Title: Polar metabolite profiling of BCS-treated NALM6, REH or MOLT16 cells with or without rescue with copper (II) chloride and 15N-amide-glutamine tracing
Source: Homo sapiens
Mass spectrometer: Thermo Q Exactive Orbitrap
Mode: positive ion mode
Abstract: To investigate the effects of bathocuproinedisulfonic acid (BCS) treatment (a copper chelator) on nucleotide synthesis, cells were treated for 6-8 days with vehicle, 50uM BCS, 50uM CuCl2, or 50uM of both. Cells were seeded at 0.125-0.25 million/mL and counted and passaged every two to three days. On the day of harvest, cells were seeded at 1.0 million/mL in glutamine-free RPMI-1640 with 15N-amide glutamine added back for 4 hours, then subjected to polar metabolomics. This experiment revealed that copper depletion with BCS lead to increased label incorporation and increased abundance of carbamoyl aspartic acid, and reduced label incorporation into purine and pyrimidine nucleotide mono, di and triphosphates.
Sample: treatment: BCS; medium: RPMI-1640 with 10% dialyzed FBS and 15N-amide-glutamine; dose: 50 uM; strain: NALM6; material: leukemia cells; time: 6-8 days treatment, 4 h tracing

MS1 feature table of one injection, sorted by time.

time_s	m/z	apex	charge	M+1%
284	150.103	5.2e5	-	-
284	309.064	5.2e5	-	-
284	149.082	4.9e5	-	-
284	115.087	4.5e5	-	-
284	181.109	4.3e5	-	-
284	241.064	4.1e5	-	-
284	138.066	4.1e5	-	-
284	169.109	4.1e5	-	-
284	202.109	4.0e5	-	-
284	156.077	3.9e5	-	-
284	111.092	3.9e5	-	-
284	194.104	3.9e5	-	-
284	165.114	3.8e5	-	-
284	165.077	3.5e5	-	-
284	164.082	3.5e5	-	-
284	206.104	3.5e5	-	-
284	177.114	3.5e5	-	-
284	102.066	3.4e5	-	-
284	139.098	3.4e5	-	-
284	126.103	3.3e5	-	-
284	131.082	3.0e5	-	-
284	294.053	2.9e5	-	-
284	178.109	2.8e5	-	-
284	161.082	2.8e5	-	-
284	232.119	2.7e5	-	-
284	164.093	2.6e5	-	-
284	205.109	2.6e5	-	-
284	129.102	2.5e5	-	-
284	197.104	2.5e5	-	-
284	189.114	2.3e5	-	-
284	195.088	2.3e5	-	-
284	117.066	2.1e5	-	-
284	173.082	2.0e5	-	-
284	116.082	2.0e5	-	-
284	259.129	1.6e5	-	-
284	162.103	1.6e5	-	-
284	172.108	1.5e5	-	-
284	152.118	1.4e5	-	-
284	203.093	1.4e5	-	-
284	84.056	1.3e5	-	-
284	127.098	1.2e5	-	-
284	153.102	1.1e5	-	-
284	227.103	1.0e5	-	-
284	594.030	9.5e4	-	-
284	335.080	8.6e4	-	-
286	87.092	3.3e5	-	-
286	153.114	2.2e5	-	-
286	869.938	1.4e5	-	-
286	217.140	9.0e4	-	-
286	332.999	7.7e4	-	-
287	253.116	7.3e5	-	-
287	90.218	9.6e4	-	-
287	256.175	7.3e4	-	-
288	413.959	1.2e5	-	-
288	199.117	1.0e5	-	-
288	131.049	1.0e5	-	-
288	604.057	9.0e4	-	-
288	114.073	7.6e4	-	-
290	111.081	3.0e5	-	-
290	187.181	1.7e5	-	-
290	294.115	7.6e4	-	-
290	664.455	6.9e4	-	-
291	118.065	2.4e5	-	-
291	158.090	1.5e5	-	-
291	103.054	1.2e5	-	-
293	128.101	8.4e5	-	-
293	152.108	1.3e5	-	-
293	572.084	1.2e5	-	-
293	187.072	1.2e5	-	-
293	178.118	9.0e4	-	-
293	174.107	7.6e4	-	-
293	190.087	7.6e4	-	-
294	381.990	1.4e5	-	-
294	380.983	1.2e5	-	-
294	321.015	7.2e4	-	-
296	97.076	8.4e5	-	-
296	102.066	2.8e5	-	-
296	183.124	2.1e5	-	-
296	216.124	1.9e5	-	-
296	142.061	1.8e5	-	-
296	214.109	1.3e5	-	-
296	129.110	8.1e4	-	-
297	179.093	8.1e5	-	-
297	221.113	7.6e5	-	-
297	175.098	6.9e5	-	-
297	155.093	6.7e5	-	-
297	166.098	6.7e5	-	-
297	241.064	6.4e5	-	-
297	110.071	6.3e5	-	-
297	126.066	6.2e5	-	-
297	149.082	5.8e5	-	-
297	193.109	5.7e5	-	-
297	152.082	5.7e5	-	-
297	201.087	5.6e5	-	-
297	167.093	5.5e5	-	-
297	138.066	5.0e5	-	-
297	181.109	4.9e5	-	-
297	169.109	4.9e5	-	-
297	150.103	4.8e5	-	-
297	170.093	4.8e5	-	-
297	123.067	4.7e5	-	-
297	194.104	4.6e5	-	-
297	165.077	4.6e5	-	-
297	156.077	4.5e5	-	-
297	202.109	4.4e5	-	-
297	165.114	4.4e5	-	-
297	191.093	4.4e5	-	-
297	164.082	4.3e5	-	-
297	294.053	4.2e5	-	-
297	190.109	4.1e5	-	-
297	134.071	4.1e5	-	-
297	126.103	4.1e5	-	-
297	206.104	3.9e5	-	-
297	178.109	3.7e5	-	-
297	205.109	3.7e5	-	-
297	208.119	3.7e5	-	-
297	139.098	3.7e5	-	-
297	178.098	3.7e5	-	-
297	145.097	3.6e5	-	-
297	161.082	3.6e5	-	-
297	128.082	3.5e5	-	-
297	295.048	3.4e5	-	-
297	164.093	3.3e5	-	-
297	232.119	3.3e5	-	-
297	307.048	3.2e5	-	-
297	241.027	3.2e5	-	-
297	188.093	3.0e5	-	-
297	207.124	2.9e5	-	-
297	195.088	2.9e5	-	-
297	141.077	2.8e5	-	-
297	189.114	2.8e5	-	-
297	176.093	2.8e5	-	-
297	209.103	2.8e5	-	-
297	184.108	2.7e5	-	-
297	153.077	2.7e5	-	-
297	168.077	2.6e5	-	-
297	218.103	2.6e5	-	-
297	142.098	2.6e5	-	-
297	266.022	2.5e5	-	-
297	187.098	2.5e5	-	-
297	233.114	2.5e5	-	-
297	182.093	2.5e5	-	-
297	203.103	2.4e5	-	-
297	223.119	2.3e5	-	-
297	173.082	2.3e5	-	-
297	217.119	2.2e5	-	-
297	181.991	2.1e5	-	-
297	150.066	2.1e5	-	-
297	130.098	2.0e5	-	-
297	135.067	1.9e5	-	-
297	197.104	1.9e5	-	-
297	245.114	1.9e5	-	-
297	183.088	1.9e5	-	-
297	247.129	1.8e5	-	-
297	161.092	1.8e5	-	-
297	221.103	1.7e5	-	-
297	219.124	1.6e5	-	-
297	308.069	1.6e5	-	-
297	196.108	1.4e5	-	-
297	221.121	1.4e5	-	-
297	144.077	1.4e5	-	-
297	158.093	1.3e5	-	-
297	109.076	1.3e5	-	-
297	216.087	1.2e5	-	-
297	335.080	1.1e5	-	-
297	254.113	7.9e4	-	-
297	169.061	7.6e4	-	-
299	90.547	1.1e5	-	-
300	194.118	6.9e4	-	-
302	118.086	7.7e5	-	-
302	127.087	6.6e5	-	-
302	168.113	5.4e5	-	-
302	138.103	5.4e5	-	-
302	348.993	4.3e5	-	-
302	177.114	4.3e5	-	-
302	148.087	4.2e5	-	-
302	336.023	3.7e5	-	-
302	139.087	3.6e5	-	-
302	231.097	3.0e5	-	-
302	581.009	1.7e5	-	-
302	424.026	1.5e5	-	-
302	173.038	9.9e4	-	-
302	173.201	9.9e4	-	-
302	183.077	9.1e4	-	-
302	166.071	8.3e4	-	-
302	217.082	7.8e4	-	-
302	763.596	6.6e4	-	-
303	132.102	8.1e5	-	-
304	362.973	1.1e5	-	-
306	544.034	6.9e5	-	-
306	146.981	4.2e5	-	-
306	481.048	2.8e5	-	-
306	149.064	2.5e5	-	-
306	172.142	1.1e5	-	-
306	90.547	1.0e5	-	-
306	278.086	1.0e5	-	-
306	103.039	1.0e5	-	-
306	90.218	9.6e4	-	-
306	304.050	9.5e4	-	-
306	436.932	9.3e4	-	-
